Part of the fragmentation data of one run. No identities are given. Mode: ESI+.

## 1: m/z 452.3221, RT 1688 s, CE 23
407.8831 479
345.0904 469
228.9648 999
167.0802 433
112.9833 410

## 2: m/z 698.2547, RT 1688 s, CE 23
588.7247 999
247.8353 923
208.8355 986
121.1077 848
111.1037 866
108.0402 994

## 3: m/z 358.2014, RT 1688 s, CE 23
327.2580 628
276.6967 869
228.9661 999
220.1987 655
124.1258 686
116.8425 648
93.9713 616
90.9759 639

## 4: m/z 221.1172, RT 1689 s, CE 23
221.1172 999
202.0894 131
106.9508 79
90.9768 143

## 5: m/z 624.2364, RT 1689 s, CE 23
434.3196 627
420.6676 646
216.3424 539
202.0893 999
134.3927 610
115.6901 649
97.4319 632
79.2021 573

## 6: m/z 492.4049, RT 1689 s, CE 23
480.0879 482
228.9656 953
202.0894 999
96.1288 445

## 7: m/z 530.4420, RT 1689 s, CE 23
456.8727 178
398.6581 194
266.9215 166
257.9909 200
241.0358 163
228.9663 999
185.9551 163
115.9648 180
75.0269 175
60.9122 176

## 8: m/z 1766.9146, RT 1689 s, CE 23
1676.0050 587
1256.1663 568
1202.7346 528
983.7606 604
837.1597 539
460.8591 636
409.7193 564
323.7042 547
264.8460 582
202.0891 999

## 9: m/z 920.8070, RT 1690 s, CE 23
888.1649 867
795.4135 784
326.3460 941
308.3716 999
273.7040 824
195.8942 821

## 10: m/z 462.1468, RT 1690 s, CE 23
417.1285 564
285.9255 680
263.1415 672
228.9611 999
163.1326 577
92.0236 653

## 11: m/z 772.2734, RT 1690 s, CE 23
560.6313 625
351.2323 661
204.0310 738
176.0643 657
101.9380 589
88.9782 999
85.0188 553

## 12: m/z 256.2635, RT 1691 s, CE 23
256.2633 999

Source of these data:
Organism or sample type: Homo sapiens
Mass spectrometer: Thermo Orbitrap Exploris 240
Preparation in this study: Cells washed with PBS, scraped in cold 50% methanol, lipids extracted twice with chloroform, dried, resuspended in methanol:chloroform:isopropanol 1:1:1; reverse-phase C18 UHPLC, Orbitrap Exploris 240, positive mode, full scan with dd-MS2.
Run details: material: cultured fibroblast cells; treatment: mock infection; strain: HFF-hTERT fibroblasts; time: 72 hours post infection; chromatography: Reversed phase; Phenomenex Kinetex C18 (100 x 2.1mm,2.6um)
Data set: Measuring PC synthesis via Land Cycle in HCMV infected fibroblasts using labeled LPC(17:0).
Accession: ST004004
